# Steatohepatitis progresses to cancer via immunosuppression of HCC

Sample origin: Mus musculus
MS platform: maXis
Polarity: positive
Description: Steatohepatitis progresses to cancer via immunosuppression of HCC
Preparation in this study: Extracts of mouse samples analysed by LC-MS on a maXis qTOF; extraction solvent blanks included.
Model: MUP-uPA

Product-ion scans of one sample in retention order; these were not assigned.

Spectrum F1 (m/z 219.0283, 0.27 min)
84.079/10|96.051/9|98.971/6|125.991/6|129.003/10|138.023/7|143.002/22|147.017/5|147.079/11|148.014/6|148.977/7|149.010/6|159.054/8|161.034/6|173.031/21|177.022/11|186.074/9|189.080/7|191.026/8|195.963/12|200.020/4|201.092/10|202.053/13|203.125/8|204.048/11|209.056/9|217.138/6|219.028/100

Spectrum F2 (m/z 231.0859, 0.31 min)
81.031/2|86.097/4|100.078/2|114.089/1|131.083/1|136.082/1|138.059/1|141.060/2|144.087/1|145.018/1|146.062/2|150.051/2|150.099/2|153.069/1|156.037/2|160.044/2|162.989/1|163.066/1|181.079/1|185.094/2|195.079/2|196.063/2|197.136/1|202.064/2|212.132/1|213.085/3|226.042/1|231.087/100

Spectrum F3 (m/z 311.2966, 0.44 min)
81.069/32|89.061/20|95.083/20|97.103/35|111.115/22|121.102/29|139.113/21|149.137/38|157.022/15|157.118/16|163.150/29|182.117/16|193.044/14|195.086/14|203.180/17|213.184/15|230.021/16|237.187/16|245.226/15|247.240/15|255.209/15|263.235/15|264.266/18|265.252/39|266.256/39|281.917/15|285.279/30|311.298/100

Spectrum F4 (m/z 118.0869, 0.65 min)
76.933/11|99.045/13|118.089/100

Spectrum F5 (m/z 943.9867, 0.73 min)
184.142/6|272.115/5|275.078/8|338.996/7|401.231/6|531.923/6|538.502/5|558.824/5|564.862/7|612.328/6|619.533/6|623.664/4|635.875/6|661.120/6|662.951/6|663.935/5|673.103/6|696.844/6|708.114/10|728.015/6|738.658/4|754.072/11|767.723/7|818.950/6|846.665/4|919.414/6|942.192/6|943.987/100

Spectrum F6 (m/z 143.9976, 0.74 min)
84.960/66|85.028/100|98.059/100|98.987/89|99.036/31|102.969/66|113.027/69|116.987/100|125.972/71|129.144/54|134.983/54

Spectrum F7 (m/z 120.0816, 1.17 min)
96.994/7|120.082/100

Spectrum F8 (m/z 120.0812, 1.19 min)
88.967/6|93.070/7|96.994/5|102.053/7|102.966/4|106.015/10|108.039/5|120.083/100

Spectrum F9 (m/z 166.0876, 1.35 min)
84.957/23|102.960/3|107.052/6|120.081/100|121.013/5|121.082/8|125.987/5|130.971/7|136.948/4|142.963/3|142.985/9|143.999/11|148.975/7|162.012/15|166.088/63

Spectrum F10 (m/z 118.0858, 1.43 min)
98.973/10|118.085/100

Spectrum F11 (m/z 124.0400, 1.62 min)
84.958/12|124.041/100

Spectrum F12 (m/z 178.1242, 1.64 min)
84.078/3|102.053/4|109.021/6|116.068/3|119.051/22|120.029/3|120.049/7|121.063/3|131.005/4|132.042/4|137.073/5|150.062/4|152.104/3|158.032/4|160.080/8|167.024/3|168.100/3|168.121/4|178.125/100

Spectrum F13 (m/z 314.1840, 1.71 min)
83.046/3|103.120/3|116.072/12|120.081/3|129.102/3|140.078/4|142.100/4|149.059/3|152.012/3|158.081/6|176.109/3|200.177/4|217.087/3|219.081/3|227.096/3|241.085/3|252.959/3|253.086/3|255.134/7|255.241/3|256.138/3|285.275/3|290.940/3|292.053/3|297.146/3|299.175/3|312.170/4|314.183/100

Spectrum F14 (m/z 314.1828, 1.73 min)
81.028/9|84.043/10|86.092/10|116.071/46|135.081/10|136.064/9|158.082/9|171.055/10|171.113/10|173.094/18|197.088/13|197.127/13|200.181/15|215.144/8|216.987/8|217.123/12|225.100/9|233.072/12|239.048/12|244.127/9|247.225/10|255.151/12|257.101/8|272.093/9|294.152/8|296.106/9|312.158/11|314.186/100

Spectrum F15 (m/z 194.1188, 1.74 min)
86.095/14|89.062/5|120.079/14|125.065/4|135.047/17|148.988/7|149.134/6|150.062/6|151.075/6|157.110/5|158.039/5|164.077/8|166.985/5|168.983/5|171.991/13|173.984/4|175.088/4|177.108/5|184.136/5|186.133/6|188.123/7|192.125/10|194.120/100

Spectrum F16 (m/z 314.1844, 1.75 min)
86.091/9|99.046/11|100.081/10|117.070/9|139.122/10|149.015/8|156.056/10|169.106/8|178.083/10|181.057/9|183.075/11|197.113/10|203.107/9|215.136/8|242.111/12|243.042/8|246.129/11|255.135/14|266.129/9|269.104/8|270.042/9|294.151/13|299.106/11|310.995/10|311.928/9|312.152/12|312.297/11|314.188/100

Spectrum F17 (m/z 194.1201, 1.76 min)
89.057/15|101.058/19|109.066/9|116.070/11|120.087/15|128.986/9|130.945/16|135.045/19|136.049/9|141.027/17|148.970/9|149.070/8|150.034/13|152.072/5|170.080/12|171.090/16|172.935/11|172.978/11|177.118/7|178.966/16|185.108/14|192.132/13|194.118/100

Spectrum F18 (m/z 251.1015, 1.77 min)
84.079/7|86.093/7|97.981/7|111.068/10|135.047/8|135.066/5|138.050/5|147.069/3|154.049/8|165.131/9|166.087/8|169.925/6|172.118/6|176.067/8|197.049/7|204.087/9|205.040/9|206.084/7|208.987/9|213.106/6|213.139/7|233.125/7|246.064/5|247.926/6|251.103/100

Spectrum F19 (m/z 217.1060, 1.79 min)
114.089/10|116.069/8|117.072/5|133.063/8|149.008/9|159.076/4|160.031/11|163.103/8|168.024/7|171.027/14|173.051/10|173.986/6|178.970/8|182.117/9|190.085/11|192.999/9|193.140/8|194.128/10|195.015/9|198.062/8|199.109/8|204.134/11|212.959/7|217.108/100

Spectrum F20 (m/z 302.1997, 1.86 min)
88.041/18|98.095/13|102.090/17|105.066/26|114.091/12|116.057/21|125.108/16|132.101/14|142.086/15|152.078/14|155.100/14|173.091/15|176.087/15|191.083/20|202.124/14|208.000/18|213.167/20|220.009/13|230.996/17|237.107/17|246.142/15|247.055/16|256.227/15|283.107/15|284.135/17|286.147/17|295.063/17|302.201/100

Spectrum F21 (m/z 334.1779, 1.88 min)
81.031/15|86.096/34|111.094/13|130.065/25|134.083/13|156.079/12|157.079/19|158.066/16|167.120/17|174.099/12|175.089/85|176.082/13|198.133/14|211.105/12|211.136/13|221.092/100|229.085/14|229.102/13|244.177/17|262.088/17|276.122/15|289.254/17|293.195/14|295.182/13|299.135/15|323.168/14|324.170/30|332.089/16

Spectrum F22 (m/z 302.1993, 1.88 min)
81.072/12|88.037/7|102.094/20|113.111/9|114.056/6|116.073/12|121.089/5|123.111/12|140.080/5|147.114/10|151.116/9|153.054/5|159.116/12|162.021/5|171.987/5|195.078/5|203.026/10|213.098/6|217.060/6|220.094/5|225.113/9|245.030/6|246.140/7|253.062/7|279.066/6|285.098/7|300.137/7|302.200/100

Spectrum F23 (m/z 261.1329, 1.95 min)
79.094/44|84.043/100|91.054/38|93.054/38|114.096/62|115.056/42|131.094/67|141.062/49|152.017/45|156.082/40|156.135/36|166.047/36|174.088/45|188.102/45|189.129/49|195.017/51|196.139/36|200.072/40|201.127/45|205.005/64|211.054/55|219.129/38|220.074/73|226.894/45|228.149/51|229.059/55|242.108/51|246.993/38

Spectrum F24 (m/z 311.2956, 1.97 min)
81.072/82|83.086/71|97.102/84|105.075/45|110.070/45|111.089/55|116.066/58|120.067/45|123.119/79|136.075/47|139.110/52|141.133/50|143.108/45|167.130/60|179.182/52|183.124/65|199.054/52|201.053/48|215.136/63|234.068/50|239.103/48|255.105/60|262.105/47|266.054/71|268.198/100|292.116/66|309.284/76|311.292/61

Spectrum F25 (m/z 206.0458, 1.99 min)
86.094/9|97.103/9|127.035/11|132.049/13|141.997/12|143.997/11|149.060/9|149.104/9|150.974/10|160.040/16|162.004/7|164.980/12|174.109/14|175.042/16|176.980/12|177.039/5|178.053/100|178.101/15|180.058/5|191.132/16|206.048/64

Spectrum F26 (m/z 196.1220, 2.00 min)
84.080/9|84.956/8|89.056/7|106.028/8|120.083/83|121.081/13|133.105/8|144.972/6|145.994/9|147.111/9|151.058/6|152.074/9|155.976/28|156.065/7|161.110/8|164.083/13|167.145/10|169.131/8|171.991/14|173.984/26|177.054/12|181.112/4|184.035/6|188.012/7|190.002/9|196.121/100

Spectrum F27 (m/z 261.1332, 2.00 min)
84.045/8|87.098/6|120.083/6|122.092/5|129.088/6|132.105/15|149.014/7|156.078/7|159.091/7|160.062/6|166.049/5|167.139/7|174.048/9|186.022/7|188.037/7|190.995/8|194.148/7|195.075/7|204.158/7|209.257/6|213.109/8|216.122/7|230.115/6|232.085/6|243.132/14|248.082/7|253.143/8|261.131/100

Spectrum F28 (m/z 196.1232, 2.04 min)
84.079/28|97.101/10|98.094/7|101.102/8|103.055/11|104.011/9|105.047/13|110.072/12|116.109/12|120.082/100|121.088/9|129.106/10|131.005/11|141.954/12|147.114/29|149.009/7|152.960/9|155.977/16|167.156/10|173.988/45|179.106/7|181.052/12|182.105/8|187.115/9|189.060/11|192.003/10|193.127/10|196.125/66

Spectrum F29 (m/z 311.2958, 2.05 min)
81.070/44|85.067/61|86.095/76|87.098/39|95.087/56|103.077/39|110.072/53|116.073/47|124.120/51|137.063/43|149.132/91|156.081/56|186.097/44|205.112/59|213.124/63|215.140/91|222.063/40|234.171/43|245.235/70|258.146/39|263.234/76|265.255/69|266.123/39|267.123/49|268.199/40|285.288/100|309.283/69|311.298/76

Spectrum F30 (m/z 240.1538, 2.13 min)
82.068/8|108.043/8|109.026/7|110.071/28|116.070/17|116.988/10|120.080/12|133.028/21|136.079/8|148.981/12|150.076/6|154.975/9|173.099/11|177.112/9|193.140/8|195.027/9|195.121/10|223.159/9|231.167/12|235.125/13|240.153/100

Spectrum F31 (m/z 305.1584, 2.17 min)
83.061/7|84.080/12|86.097/13|116.071/14|123.058/10|127.094/9|130.081/7|143.116/6|146.048/7|158.080/9|173.128/10|178.037/7|188.122/7|189.114/7|192.141/9|196.994/7|217.110/6|231.148/10|233.140/12|242.167/8|245.132/13|247.070/7|257.098/7|260.090/8|285.207/10|291.854/7|299.046/7|305.157/100

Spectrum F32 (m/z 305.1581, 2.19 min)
81.070/6|84.084/7|114.945/6|116.067/7|130.069/10|132.075/6|143.111/8|157.076/7|159.076/7|159.094/6|163.090/6|187.085/7|188.073/12|212.067/7|229.224/7|235.987/7|239.151/8|244.103/7|245.030/6|258.101/8|279.286/10|280.163/8|287.068/11|287.117/14|289.118/10|300.165/6|303.171/7|305.160/100

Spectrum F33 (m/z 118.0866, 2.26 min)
93.037/11|118.088/100

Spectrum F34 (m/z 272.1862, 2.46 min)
81.067/14|110.059/10|120.083/11|123.119/12|128.070/15|137.080/11|145.049/26|151.073/10|160.109/15|161.114/10|167.055/11|171.126/37|173.080/13|186.049/12|202.066/13|202.111/18|208.959/10|209.948/10|214.152/23|220.028/10|228.169/14|232.148/13|233.135/11|253.194/11|254.194/15|258.167/13|262.116/11|272.187/100

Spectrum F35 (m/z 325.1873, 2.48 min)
115.049/15|116.065/19|153.142/23|181.098/24|181.137/22|183.158/25|195.152/13|197.109/12|197.139/18|206.078/14|208.109/12|209.135/20|211.147/16|213.120/20|215.143/27|241.048/14|247.053/33|261.161/13|262.158/22|264.190/12|283.125/12|294.051/29|308.162/37|316.666/12|317.660/13|323.141/19|323.168/26|325.187/100

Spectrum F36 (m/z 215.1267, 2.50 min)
98.102/6|117.981/5|138.050/9|152.052/7|158.070/10|169.069/12|173.063/6|174.942/7|193.128/13|197.069/6|197.113/9|201.136/11|206.068/11|207.049/8|209.976/8|211.079/7|213.108/14|215.124/100

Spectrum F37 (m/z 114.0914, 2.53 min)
90.948/21|114.093/100

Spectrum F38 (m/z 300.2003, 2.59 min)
115.039/9|123.120/14|145.049/11|157.052/8|159.065/16|159.096/11|164.071/11|167.078/16|171.092/10|179.848/9|181.802/8|184.099/10|184.129/10|184.927/8|193.140/15|195.073/8|202.107/27|208.113/9|216.125/26|234.180/9|248.094/8|263.168/11|265.159/10|281.168/8|285.119/14|289.076/11|298.172/11|300.200/100

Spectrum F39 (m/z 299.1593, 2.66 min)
86.097/48|88.104/31|107.086/34|111.082/34|114.055/31|123.115/33|132.081/33|136.075/33|138.043/28|143.066/53|145.050/28|154.086/100|159.091/35|168.084/35|169.063/38|173.136/29|177.108/28|182.081/28|193.144/86|207.105/31|218.107/31|229.982/32|253.889/33|254.029/34|257.248/39|265.145/31|286.935/31|299.160/88

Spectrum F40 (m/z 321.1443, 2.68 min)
82.064/30|84.044/30|85.061/29|116.071/42|122.102/30|123.042/29|124.074/54|125.095/57|129.102/36|136.075/42|143.107/91|145.100/27|150.092/27|168.072/58|177.102/64|192.995/31|212.133/28|219.148/30|222.087/52|223.111/30|243.128/33|255.066/28|287.204/45|294.171/27|302.152/30|311.146/49|319.120/36|319.169/100

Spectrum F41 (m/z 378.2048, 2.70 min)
91.054/9|120.080/21|135.093/9|136.076/45|140.069/9|167.120/10|215.142/70|219.123/11|227.080/10|233.130/24|235.136/15|241.078/18|242.091/9|244.097/9|250.188/12|261.125/17|263.060/11|263.136/21|281.178/9|313.204/9|329.213/10|331.147/12|332.210/10|336.106/11|349.202/9|355.201/21|376.196/18|378.200/100

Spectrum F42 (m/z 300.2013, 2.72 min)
86.096/8|96.088/9|101.023/7|102.093/13|110.047/9|123.115/17|128.105/8|141.091/8|144.106/12|145.051/7|153.131/9|154.088/11|156.084/8|159.065/18|161.069/8|163.004/8|174.102/8|182.080/10|202.113/8|206.147/9|216.126/21|224.133/9|258.110/12|263.072/10|280.118/8|282.194/8|285.109/11|300.203/100

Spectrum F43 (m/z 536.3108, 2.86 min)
155.091/6|183.113/16|183.148/13|198.765/5|211.108/14|211.146/5|213.090/6|213.125/100|214.127/7|242.117/5|245.103/7|258.124/5|268.061/6|297.203/6|314.168/7|319.222/6|324.203/22|374.109/5|393.188/6|460.050/5|474.784/5|478.217/5|488.177/6|490.231/8|533.245/5|533.283/6|534.289/9|536.315/32

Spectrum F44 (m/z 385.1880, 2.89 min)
116.071/10|123.055/37|124.063/9|124.080/11|127.086/19|155.082/24|164.068/7|182.941/6|213.132/7|217.137/9|221.138/8|240.171/8|243.105/10|255.119/7|263.141/14|264.141/16|268.166/17|323.188/6|328.650/6|339.171/11|347.218/8|349.298/6|360.245/7|369.172/8|383.188/21|383.228/17|383.275/8|385.188/100

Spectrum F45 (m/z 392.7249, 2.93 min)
84.044/21|116.071/100|118.094/31|129.021/30|129.107/29|139.088/22|175.081/23|181.094/31|201.081/24|209.128/36|226.162/55|227.105/39|228.128/23|229.178/22|234.162/25|249.101/27|250.122/30|289.127/27|294.107/27|308.156/27|309.117/27|317.172/26|340.188/24|341.115/25|371.665/27|382.199/32|390.233/25|391.129/41

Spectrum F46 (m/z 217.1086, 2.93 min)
86.095/7|111.047/19|129.052/15|131.008/7|132.959/10|147.073/8|147.969/8|149.008/7|151.968/8|155.072/28|170.038/7|173.082/39|174.975/6|192.969/6|194.048/8|196.769/8|202.150/8|206.111/8|207.979/6|208.086/11|214.100/8|217.107/100

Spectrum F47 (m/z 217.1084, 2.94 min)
86.104/6|111.044/7|155.015/7|155.073/9|164.986/6|172.103/11|173.080/21|181.047/10|190.030/9|196.940/7|201.113/7|202.141/5|217.108/100

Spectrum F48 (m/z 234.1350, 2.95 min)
101.063/6|101.080/4|112.027/4|117.038/4|125.071/4|152.072/5|155.071/11|173.081/30|185.097/3|190.129/7|192.944/4|193.116/5|201.077/7|211.961/4|217.077/9|217.111/100|218.117/6|219.114/4|222.097/8|223.111/6|224.101/5|225.032/6|229.031/3|230.078/6|234.135/3

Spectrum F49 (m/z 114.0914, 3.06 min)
74.937/6|90.947/18|100.931/8|101.030/11|108.962/4|114.090/100

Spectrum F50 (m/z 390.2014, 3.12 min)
113.075/5|116.071/11|151.037/5|166.088/9|168.061/5|180.065/8|181.135/5|184.135/5|202.109/7|213.124/10|227.145/9|236.000/5|247.144/18|248.066/6|255.010/8|265.055/5|265.189/5|273.132/7|275.137/5|279.111/5|291.167/11|293.149/10|313.081/6|313.155/19|317.883/6|373.201/5|388.217/21|390.202/100

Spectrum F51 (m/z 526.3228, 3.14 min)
116.070/16|117.076/5|149.011/4|170.132/6|180.109/5|183.152/14|197.130/28|211.143/12|213.125/11|213.164/5|217.117/11|253.159/5|294.181/12|298.143/5|310.204/7|312.192/14|313.202/4|356.220/5|394.248/5|411.187/5|411.262/10|427.263/6|438.172/5|442.243/6|450.069/5|508.163/8|524.269/5|526.321/100
